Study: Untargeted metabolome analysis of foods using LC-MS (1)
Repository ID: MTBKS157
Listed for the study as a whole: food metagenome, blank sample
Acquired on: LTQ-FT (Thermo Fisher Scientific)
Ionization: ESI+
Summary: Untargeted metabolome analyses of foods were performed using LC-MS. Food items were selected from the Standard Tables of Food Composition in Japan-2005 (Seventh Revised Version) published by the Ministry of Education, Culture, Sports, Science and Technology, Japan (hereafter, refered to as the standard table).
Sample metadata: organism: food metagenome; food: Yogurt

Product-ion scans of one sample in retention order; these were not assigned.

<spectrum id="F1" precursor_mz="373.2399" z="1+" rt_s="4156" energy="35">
<mz>121.1235 170.9065 199.0380 221.8976 231.2214 259.2374 264.8565 281.3312 299.0865 319.2543 337.3390 355.2127</mz>
<relInt>4 3 12 3 4 3 3 12 5 8 18 100</relInt>
</spectrum>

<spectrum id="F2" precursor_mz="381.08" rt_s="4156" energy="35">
<mz>136.9577 193.2399 205.1741 213.1003 225.0178 236.9955 270.9671 279.3138 295.1489 320.2515 322.9546 336.0057 337.8297 339.0565 339.8957 345.1185 362.2532 363.2394</mz>
<relInt>3 8 3 9 7 15 3 5 5 9 6 5 25 13 10 13 14 100</relInt>
</spectrum>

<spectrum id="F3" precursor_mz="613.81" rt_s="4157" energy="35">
<mz>223.0699 261.2085 281.1428 301.3176 389.1548 415.2830 430.9464 433.2011 438.7233 441.4285 451.1986 466.3643 486.2917 499.1965 564.1864 567.5153 578.5272 595.3496</mz>
<relInt>13 20 14 18 17 15 20 15 15 10 40 22 11 24 25 35 34 100</relInt>
</spectrum>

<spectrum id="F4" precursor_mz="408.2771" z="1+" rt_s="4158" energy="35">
<mz>145.1622 152.8953 201.2130 223.0990 225.2119 233.1300 237.1971 259.0673 264.1970 268.9816 281.2386 311.2013 323.2422 332.6722 337.2325 341.2137 355.1341 370.3622</mz>
<relInt>43 29 40 55 42 92 37 38 100 37 62 100 35 52 38 58 61 28</relInt>
</spectrum>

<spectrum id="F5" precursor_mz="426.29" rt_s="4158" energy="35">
<mz>173.0898 241.1872 250.2072 270.8789 350.0974 355.0641 391.0709 407.9313</mz>
<relInt>15 31 6 6 7 20 9 100</relInt>
</spectrum>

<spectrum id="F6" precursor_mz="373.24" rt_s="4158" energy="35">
<mz>169.0475 189.0939 210.1422 261.2421 271.2360 281.1606 299.1561 301.3441 319.3249 327.3129 337.3587 352.3005 355.2093</mz>
<relInt>4 4 3 3 5 10 10 4 15 7 30 4 100</relInt>
</spectrum>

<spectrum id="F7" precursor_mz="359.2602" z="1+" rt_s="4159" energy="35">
<mz>239.2643 251.2948 253.0551 265.1939 313.2359 323.2010 340.7386 341.3664</mz>
<relInt>4 21 4 8 6 10 19 100</relInt>
</spectrum>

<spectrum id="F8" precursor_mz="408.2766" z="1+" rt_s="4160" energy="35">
<mz>133.0083 153.1618 230.8693 237.0946 341.3492 373.0979 388.8918</mz>
<relInt>14 9 9 19 100 57 10</relInt>
</spectrum>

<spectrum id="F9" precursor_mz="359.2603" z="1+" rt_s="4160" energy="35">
<mz>251.2884 296.2743 310.3823 313.3827 323.2287 341.2986 342.3212</mz>
<relInt>17 4 3 4 4 100 3</relInt>
</spectrum>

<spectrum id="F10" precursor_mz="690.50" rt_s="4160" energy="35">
<mz>524.2115 602.6307 628.1849 632.6512 654.0002 672.0976</mz>
<relInt>66 15 23 82 26 100</relInt>
</spectrum>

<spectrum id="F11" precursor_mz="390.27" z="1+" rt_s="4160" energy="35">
<mz>323.8636 326.8268 341.3824 346.0887 352.3705 355.1861 359.0075 372.0221 373.0743</mz>
<relInt>8 6 100 6 3 33 13 18 25</relInt>
</spectrum>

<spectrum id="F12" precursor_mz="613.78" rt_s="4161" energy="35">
<mz>279.2999 295.1039 327.9012 337.0129 362.9713 381.0795 382.7976 415.3683 483.5012 523.2928 528.9424 554.5302 567.2023 585.3243 593.3950 595.5610 599.2166 603.9716</mz>
<relInt>19 17 30 11 12 49 100 17 85 57 28 41 35 23 27 51 24 15</relInt>
</spectrum>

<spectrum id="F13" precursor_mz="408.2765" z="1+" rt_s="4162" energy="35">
<mz>197.2427 211.2508 249.1362 256.8561 273.0557 308.1730 328.3661 337.1772 343.2314 352.0103 355.1932 359.3574 364.7561 366.9532 374.6651 380.2161 390.3540 391.3836</mz>
<relInt>8 9 16 11 14 17 16 10 19 10 13 29 9 22 7 6 100 29</relInt>
</spectrum>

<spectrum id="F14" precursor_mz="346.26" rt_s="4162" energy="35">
<mz>109.0264 127.0038 134.8229 171.1389 199.1279 229.2395 232.9709 249.9217 254.7138 257.2397 275.2314 293.2038 296.1092 296.9265 310.8101 314.9824 328.1915 329.1874</mz>
<relInt>14 16 13 19 14 18 16 27 23 28 43 46 22 30 81 41 100 92</relInt>
</spectrum>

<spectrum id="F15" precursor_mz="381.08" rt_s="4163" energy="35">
<mz>170.9821 190.8937 191.8459 194.9386 251.2342 267.0809 277.0723 279.1580 291.1676 293.2780 313.2712 335.3347 336.7849 343.1470 362.3954 363.3344</mz>
<relInt>7 6 3 9 3 10 7 4 6 9 3 11 8 4 29 100</relInt>
</spectrum>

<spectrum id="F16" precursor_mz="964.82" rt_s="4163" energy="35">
<mz>340.1895 419.1624 675.8159 801.7709 834.9346 849.7393 906.2949 929.3939 937.0633 939.2479</mz>
<relInt>37 24 62 32 100 52 12 47 13 20</relInt>
</spectrum>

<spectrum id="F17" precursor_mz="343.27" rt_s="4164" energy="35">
<mz>307.2037 325.2404</mz>
<relInt>3 100</relInt>
</spectrum>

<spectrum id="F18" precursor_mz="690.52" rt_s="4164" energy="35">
<mz>252.9537 302.2641 314.9778 379.2336 441.0701 499.8950 538.9976 545.0045 598.6738 609.6972 627.3626 634.7256 641.2950 644.3476 653.8325 654.5162 662.7882 672.8039</mz>
<relInt>29 21 16 61 31 33 23 32 25 27 30 16 55 88 64 47 47 100</relInt>
</spectrum>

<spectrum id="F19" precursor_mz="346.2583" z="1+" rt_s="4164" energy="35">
<mz>139.0669 142.9692 190.0270 223.0841 233.8702 251.2372 252.9698 256.0127 267.2068 278.9544 283.1469 293.2241 297.1822 304.8511 310.0555 310.9614 329.2591 336.7384</mz>
<relInt>32 33 22 32 18 45 48 53 21 44 52 100 56 37 20 60 94 20</relInt>
</spectrum>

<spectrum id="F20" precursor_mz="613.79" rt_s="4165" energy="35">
<mz>325.2955 351.2346 388.3052 429.4077 450.3803 455.0974 474.5457 485.5945 495.0291 534.7842 553.1845 559.3152 568.6412 575.0828 581.6707 586.5187 595.2397 605.2063</mz>
<relInt>80 37 34 28 94 95 75 43 39 29 67 42 27 46 46 54 64 100</relInt>
</spectrum>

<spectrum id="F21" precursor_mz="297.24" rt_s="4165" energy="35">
<mz>123.0265 153.0700 197.1954 210.9768 239.0837 243.2518 261.1562 279.2794 280.3044 287.9958</mz>
<relInt>4 5 4 5 11 4 12 100 3 6</relInt>
</spectrum>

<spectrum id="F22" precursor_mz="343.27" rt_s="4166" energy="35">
<mz>307.2386 325.2793</mz>
<relInt>4 100</relInt>
</spectrum>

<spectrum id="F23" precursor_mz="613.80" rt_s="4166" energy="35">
<mz>217.2477 289.2153 388.3510 396.8636 403.3097 430.1794 482.1910 493.4467 497.4409 500.2369 552.3683 560.5115 567.0466 571.4428 578.3943 594.3694 595.3412 596.3126</mz>
<relInt>28 36 59 23 24 61 38 9 14 13 27 33 17 16 25 21 100 97</relInt>
</spectrum>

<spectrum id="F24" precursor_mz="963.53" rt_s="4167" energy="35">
<mz>625.3774 797.3475 820.8719 825.3845 829.2918 846.0801 852.4927 853.2927 863.4536 900.2673 905.4328 913.3431 919.1748 920.1196 934.3730 935.4290 936.2513 946.1391</mz>
<relInt>20 33 17 12 13 21 12 21 14 100 53 14 57 19 20 15 20 23</relInt>
</spectrum>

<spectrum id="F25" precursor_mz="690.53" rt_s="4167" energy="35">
<mz>237.2701 317.2562 389.9886 447.8506 488.2628 582.1161 591.4224 623.0395 633.8076 643.8480 654.1407 655.4122 672.5504 673.5013 675.7522 679.8755 681.6931 682.4883</mz>
<relInt>37 11 14 43 27 21 19 19 26 45 32 10 100 19 74 26 96 20</relInt>
</spectrum>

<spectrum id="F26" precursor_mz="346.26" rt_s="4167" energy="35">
<mz>154.8189 158.9985 187.1912 211.0938 214.8236 235.0192 237.2661 258.0281 260.2713 279.1032 293.1793 297.0480 299.9284 303.3769 315.0161 317.8669 328.3849 329.2192</mz>
<relInt>15 18 15 31 15 8 28 8 22 27 23 21 63 16 80 9 100 54</relInt>
</spectrum>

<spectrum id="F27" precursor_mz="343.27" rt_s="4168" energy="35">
<mz>213.1518 283.1922 325.1849</mz>
<relInt>3 5 100</relInt>
</spectrum>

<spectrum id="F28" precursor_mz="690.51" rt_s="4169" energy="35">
<mz>299.1357 399.6639 416.2121 423.2104 443.9023 469.2183 508.1694 516.4131 524.8881 528.4255 559.2449 580.2923 607.7634 621.0107 625.3342 668.9789 671.6662 672.6515</mz>
<relInt>18 47 22 21 56 22 17 20 14 16 51 100 36 21 13 42 56 65</relInt>
</spectrum>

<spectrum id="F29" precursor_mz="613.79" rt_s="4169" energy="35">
<mz>295.0153 358.3356 381.4191 477.9301 492.0493 531.1331 535.7798 550.5347 568.4789 572.2726 593.4375 595.0789 596.4089</mz>
<relInt>11 13 43 6 16 17 31 25 51 19 100 71 9</relInt>
</spectrum>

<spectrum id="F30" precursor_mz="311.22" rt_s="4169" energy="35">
<mz>165.1045 275.2949 283.2965 293.2236</mz>
<relInt>4 11 6 100</relInt>
</spectrum>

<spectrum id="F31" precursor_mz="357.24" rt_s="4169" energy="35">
<mz>170.9584 185.1783 203.1830 245.2262 283.3332 285.2081 315.7081 339.1956</mz>
<relInt>4 5 3 5 3 4 4 100</relInt>
</spectrum>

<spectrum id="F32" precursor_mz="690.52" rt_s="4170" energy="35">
<mz>510.3917 571.8754 602.8514 604.2820 624.7153 629.5834 660.0383 663.3640 671.9371</mz>
<relInt>12 29 22 14 18 22 40 80 100</relInt>
</spectrum>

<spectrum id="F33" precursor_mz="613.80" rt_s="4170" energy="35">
<mz>177.0337 223.0908 252.0650 353.4207 362.9653 397.0251 425.3395 433.0753 456.2794 517.7226 525.2211 572.7021 577.0121 579.6492 584.5869 591.3031 595.4727 596.4925</mz>
<relInt>18 6 18 47 18 37 11 7 16 9 23 6 21 9 16 22 100 35</relInt>
</spectrum>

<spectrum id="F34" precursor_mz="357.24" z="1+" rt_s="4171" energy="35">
<mz>316.0400 321.3243 339.3214</mz>
<relInt>10 8 100</relInt>
</spectrum>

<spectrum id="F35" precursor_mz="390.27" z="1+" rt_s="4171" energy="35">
<mz>148.0518 199.1768 267.1009 283.8835 306.9885 341.3637 342.9481 348.9716 355.1104 359.3236 372.1671 372.9853</mz>
<relInt>4 4 4 6 7 100 4 5 45 8 26 41</relInt>
</spectrum>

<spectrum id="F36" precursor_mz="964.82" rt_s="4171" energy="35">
<mz>265.7168 353.2732 549.7574 583.5053 659.3792 742.6307 809.5175 831.0361 875.9951 922.6739 935.0569</mz>
<relInt>57 41 17 12 51 29 28 27 29 22 100</relInt>
</spectrum>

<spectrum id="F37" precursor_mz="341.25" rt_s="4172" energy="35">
<mz>247.1949 305.2489 323.2267</mz>
<relInt>4 5 100</relInt>
</spectrum>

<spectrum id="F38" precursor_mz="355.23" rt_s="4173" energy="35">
<mz>203.1126 243.2029 253.2459 313.2670 313.8992 319.2947 327.2336 331.7483 337.2201</mz>
<relInt>4 6 4 4 45 4 3 5 100</relInt>
</spectrum>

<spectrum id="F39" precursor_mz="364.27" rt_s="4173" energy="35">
<mz>136.8284 140.9947 179.1433 185.0446 203.0135 249.0161 251.0258 252.0171 276.2345 286.9152 304.9787 322.8404 323.7394 328.3596 329.1538 333.3759 346.1890 347.2746</mz>
<relInt>7 6 6 11 20 6 5 8 6 9 100 23 6 8 6 8 54 68</relInt>
</spectrum>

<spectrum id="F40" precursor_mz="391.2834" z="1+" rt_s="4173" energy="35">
<mz>126.9057 148.9996 149.9563 160.9931 166.9881 167.9470 212.9941 221.2672 260.7505 280.3074 301.7568 343.0004 355.9790 357.2452 361.1303 363.7856 374.2110 375.2869</mz>
<relInt>13 66 52 16 55 13 14 17 93 34 27 100 13 27 15 36 66 30</relInt>
</spectrum>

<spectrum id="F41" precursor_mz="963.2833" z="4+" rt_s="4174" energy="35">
<mz>1207.3617 1898.0037 1912.2512 1915.7463 1916.7262 1926.2513 1942.3370 1953.5953 1954.7302 1958.0823 1975.1986 1979.2728 1983.8126 1985.1781 1987.7156 1988.3376 1989.7250 1992.0341</mz>
<relInt>17 36 21 15 41 100 32 22 56 56 21 17 46 44 76 16 83 15</relInt>
</spectrum>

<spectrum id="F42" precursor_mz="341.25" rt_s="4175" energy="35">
<mz>149.0601 305.2021 323.2645</mz>
<relInt>3 4 100</relInt>
</spectrum>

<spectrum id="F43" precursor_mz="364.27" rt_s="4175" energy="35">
<mz>123.1661 143.0345 149.1005 162.9837 170.8132 197.2414 203.1313 222.0107 274.2059 276.0801 293.3036 305.1376 307.0847 329.0672 335.3300 346.2145 347.1800 355.2276</mz>
<relInt>11 9 7 9 8 17 35 8 10 10 11 100 8 13 8 44 70 12</relInt>
</spectrum>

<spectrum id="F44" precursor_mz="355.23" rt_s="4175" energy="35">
<mz>295.1120 309.3755 313.2680 313.9326 318.7840 324.8952 332.0552 337.2950</mz>
<relInt>4 4 5 37 3 4 3 100</relInt>
</spectrum>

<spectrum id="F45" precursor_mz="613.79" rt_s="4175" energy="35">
<mz>210.9714 374.2509 391.3214 439.4827 452.3843 454.3724 483.3397 491.7735 518.5259 536.3295 567.9422 576.9202 595.6962</mz>
<relInt>18 47 15 47 41 22 14 28 15 15 18 9 100</relInt>
</spectrum>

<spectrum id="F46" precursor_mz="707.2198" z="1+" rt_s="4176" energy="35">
<mz>329.8805 365.2102 522.5594 531.6970 535.5289 552.0909 579.0336 591.1495 657.0736 688.1066 689.7303</mz>
<relInt>6 100 20 7 15 5 34 7 11 5 4</relInt>
</spectrum>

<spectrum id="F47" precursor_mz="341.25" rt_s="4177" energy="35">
<mz>120.9716 323.3273</mz>
<relInt>3 100</relInt>
</spectrum>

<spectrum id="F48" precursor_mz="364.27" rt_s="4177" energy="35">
<mz>123.0342 140.8664 160.9244 190.0857 207.1749 219.2655 276.7000 285.1658 287.1727 301.1646 305.1750 306.0740 317.3305 323.0132 332.3880 346.1893 347.2506 355.4187</mz>
<relInt>9 15 13 12 5 23 12 9 44 6 66 6 8 20 9 100 72 20</relInt>
</spectrum>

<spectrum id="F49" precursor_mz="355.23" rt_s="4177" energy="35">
<mz>261.0896 311.2178 313.8130 331.8753 337.1771 345.7622</mz>
<relInt>4 3 34 5 100 5</relInt>
</spectrum>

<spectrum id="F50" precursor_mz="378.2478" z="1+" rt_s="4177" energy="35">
<mz>167.1148 172.9042 183.1296 197.1477 215.1973 254.9868 262.0592 263.1606 265.0756 305.8112 311.3237 333.1616 342.4012 343.0793 346.0140 346.7222 360.2411 361.1924</mz>
<relInt>17 10 23 8 10 12 17 10 9 10 8 10 26 20 9 7 100 13</relInt>
</spectrum>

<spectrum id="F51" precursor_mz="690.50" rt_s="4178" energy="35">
<mz>419.2558 493.5858 635.6600 637.3890</mz>
<relInt>29 73 100 63</relInt>
</spectrum>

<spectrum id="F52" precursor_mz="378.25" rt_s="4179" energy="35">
<mz>112.8386 135.1380 137.0599 147.0920 150.9946 164.9406 201.1408 205.0321 207.2574 287.8972 289.0435 302.9268 321.1769 334.0993 337.1745 343.1644 360.2391 361.0079</mz>
<relInt>10 18 10 11 21 13 10 20 11 14 23 10 16 11 18 15 100 83</relInt>
</spectrum>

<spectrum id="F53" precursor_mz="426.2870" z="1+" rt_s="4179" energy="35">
<mz>199.1397 208.0630 227.1365 275.3286 281.0773 294.0903 301.2496 321.3000 341.1017 345.1634 365.0120 367.4196 390.2260 391.1658 395.3359 408.0240 409.1396 417.1112</mz>
<relInt>5 4 17 5 9 6 6 4 4 11 6 4 6 16 9 100 26 11</relInt>
</spectrum>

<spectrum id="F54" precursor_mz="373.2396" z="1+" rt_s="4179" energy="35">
<mz>169.0064 224.9767 241.1709 265.2827 269.0092 276.1447 279.3470 281.1291 285.2536 292.2520 327.7880 331.8129 337.2565 342.2035 355.1451 356.2307 357.3194</mz>
<relInt>4 8 6 5 4 4 13 9 7 4 8 4 11 6 100 21 3</relInt>
</spectrum>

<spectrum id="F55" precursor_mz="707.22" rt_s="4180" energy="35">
<mz>283.3101 354.9492 365.2333 535.9777 537.4875 539.9732 587.6368 597.9369 649.0272 654.3540 660.6771 673.0761 689.4201</mz>
<relInt>3 5 100 10 5 7 17 5 3 8 6 3 11</relInt>
</spectrum>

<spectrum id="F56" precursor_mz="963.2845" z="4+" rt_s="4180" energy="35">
<mz>1207.1979 1873.7474 1878.4288 1893.5540 1909.6412 1911.5043 1917.4797 1937.3093 1966.4592 1977.6864 1980.2767 1984.5267 1986.7654 1988.7802 1990.0719 1992.6823 1996.3805 1999.6233</mz>
<relInt>16 27 13 13 16 26 15 49 18 96 16 29 18 24 100 32 34 82</relInt>
</spectrum>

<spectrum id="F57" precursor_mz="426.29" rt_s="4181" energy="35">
<mz>170.1788 196.8814 281.2819 287.1924 290.1767 298.3510 313.2447 327.0801 339.2061 342.1222 355.3894 362.1006 363.2415 391.0788 408.3203 409.2622 415.3757 417.2605</mz>
<relInt>22 33 46 39 53 53 29 46 46 24 58 22 64 100 50 57 18 34</relInt>
</spectrum>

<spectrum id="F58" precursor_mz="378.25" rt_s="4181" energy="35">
<mz>133.1360 145.0541 151.1037 194.9639 210.0286 213.0964 258.0910 289.0558 290.8276 302.1696 321.0738 329.2025 339.9577 342.7198 346.8761 360.1664 361.0944 368.6530</mz>
<relInt>15 26 16 16 11 17 12 53 15 11 16 23 14 58 11 100 74 13</relInt>
</spectrum>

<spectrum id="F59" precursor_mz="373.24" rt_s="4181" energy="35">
<mz>135.0273 161.1250 187.1555 214.9240 230.0949 239.2401 279.1894 281.2550 289.2221 309.1799 327.9874 337.1924 355.2196 356.0713</mz>
<relInt>5 10 5 3 6 3 10 21 4 10 3 9 100 4</relInt>
</spectrum>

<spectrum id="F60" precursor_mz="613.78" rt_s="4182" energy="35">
<mz>309.3795 327.3647 402.8665 404.2091 427.4913 434.0413 469.3315 524.4000 527.4323 536.0911 542.1730 553.5650 559.0071 572.0442 576.8929 588.2576 595.1739 596.2601</mz>
<relInt>19 37 57 17 34 20 16 22 32 29 67 41 36 55 16 45 18 100</relInt>
</spectrum>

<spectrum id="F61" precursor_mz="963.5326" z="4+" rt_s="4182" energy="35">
<mz>898.8559 1036.7864 1137.4897 1207.5148 1884.1481 1912.3386 1917.3170 1925.9840 1941.1051 1950.8010 1964.7526 1972.1931 1978.8866 1984.1283 1990.6261 1993.9642 1995.0189 1995.7352</mz>
<relInt>11 19 11 20 13 12 8 9 12 9 13 12 9 12 100 25 10 19</relInt>
</spectrum>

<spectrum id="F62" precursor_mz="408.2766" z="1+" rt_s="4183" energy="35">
<mz>226.1194 271.1604 282.7891 345.2175 360.6687 366.3851 391.0128</mz>
<relInt>27 100 53 22 15 55 17</relInt>
</spectrum>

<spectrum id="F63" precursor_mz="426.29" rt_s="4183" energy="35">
<mz>186.8410 220.0315 253.1322 255.1306 257.1645 280.2452 320.1804 332.3306 337.3065 339.2330 340.3621 367.2938 377.4063 382.1863 385.8919 391.1838 408.4154 409.3206</mz>
<relInt>13 7 5 11 10 9 11 6 7 11 6 6 14 18 5 27 100 32</relInt>
</spectrum>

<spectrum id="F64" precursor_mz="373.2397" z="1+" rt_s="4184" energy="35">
<mz>143.1321 157.0970 216.9478 225.0565 229.2490 254.1146 259.1759 263.2752 271.0923 281.3064 285.1231 288.0632 327.0726 329.2596 337.1377 355.1502 355.8755</mz>
<relInt>3 4 4 3 4 4 3 5 3 11 6 3 4 5 15 100 6</relInt>
</spectrum>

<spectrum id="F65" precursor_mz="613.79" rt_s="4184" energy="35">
<mz>251.1659 295.2127 359.0711 373.7701 383.3472 432.3146 442.1535 527.0764 570.0350 578.4547 595.3502</mz>
<relInt>21 20 64 86 36 22 100 40 78 65 90</relInt>
</spectrum>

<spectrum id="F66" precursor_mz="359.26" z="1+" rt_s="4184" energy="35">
<mz>243.2760 247.3059 251.2390 265.1780 297.2125 310.1101 341.2613 342.0667</mz>
<relInt>4 4 10 6 3 4 100 5</relInt>
</spectrum>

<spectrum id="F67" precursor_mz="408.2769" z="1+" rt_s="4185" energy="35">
<mz>130.9483 199.0816 200.8476 265.1298 279.9342 309.2255 315.2744 323.2974 328.1254 340.4103 341.2923 348.2538 355.3583 359.1125 364.2328 372.7923 390.3394 391.2979</mz>
<relInt>9 14 14 11 6 8 9 9 15 9 35 16 12 11 7 28 71 100</relInt>
</spectrum>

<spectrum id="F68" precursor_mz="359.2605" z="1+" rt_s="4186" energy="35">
<mz>229.2611 255.1217 257.1854 265.1572 310.0744 314.8457 317.8464 332.2286 341.3119</mz>
<relInt>4 7 5 4 4 5 8 5 100</relInt>
</spectrum>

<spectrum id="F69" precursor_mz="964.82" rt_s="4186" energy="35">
<mz>418.9683 513.0795 518.4552 622.1141 877.9649 878.8732 920.1526 947.0961</mz>
<relInt>69 42 20 27 26 33 100 31</relInt>
</spectrum>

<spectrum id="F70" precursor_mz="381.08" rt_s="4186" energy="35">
<mz>170.8262 172.9830 246.8780 253.3089 268.1728 281.2072 281.8824 293.0443 307.1652 308.3340 309.3456 310.1657 321.2010 335.2887 340.2804 345.2424 361.7940 363.4027</mz>
<relInt>9 6 5 4 4 6 4 4 4 4 4 5 7 8 7 11 6 100</relInt>
</spectrum>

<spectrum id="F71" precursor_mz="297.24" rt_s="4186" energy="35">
<mz>183.0998 239.0184 279.2410</mz>
<relInt>4 4 100</relInt>
</spectrum>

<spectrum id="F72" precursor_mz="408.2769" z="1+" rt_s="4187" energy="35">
<mz>151.1159 165.0637 197.0923 211.0733 257.2993 263.2426 285.2767 294.1271 319.1095 337.1891 341.1387 344.9323 355.3721 359.3103 367.0228 373.1206 390.4734 391.3292</mz>
<relInt>18 12 11 9 8 19 8 10 8 15 12 10 15 20 8 24 100 32</relInt>
</spectrum>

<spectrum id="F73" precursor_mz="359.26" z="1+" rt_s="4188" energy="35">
<mz>251.2433 265.2131 299.1806 315.1778 323.3544 327.9084 340.7904 341.4177 342.2678 344.8055</mz>
<relInt>16 9 4 4 16 8 21 100 3 3</relInt>
</spectrum>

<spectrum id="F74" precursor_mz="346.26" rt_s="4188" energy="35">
<mz>121.0173 180.2040 183.0633 206.9629 223.2516 235.2357 239.1594 249.1748 255.1024 275.2341 279.2664 293.2686 296.1866 297.2062 315.1837 318.3946 328.1526 329.0615</mz>
<relInt>20 39 14 15 20 16 30 17 24 83 64 74 14 18 51 14 100 63</relInt>
</spectrum>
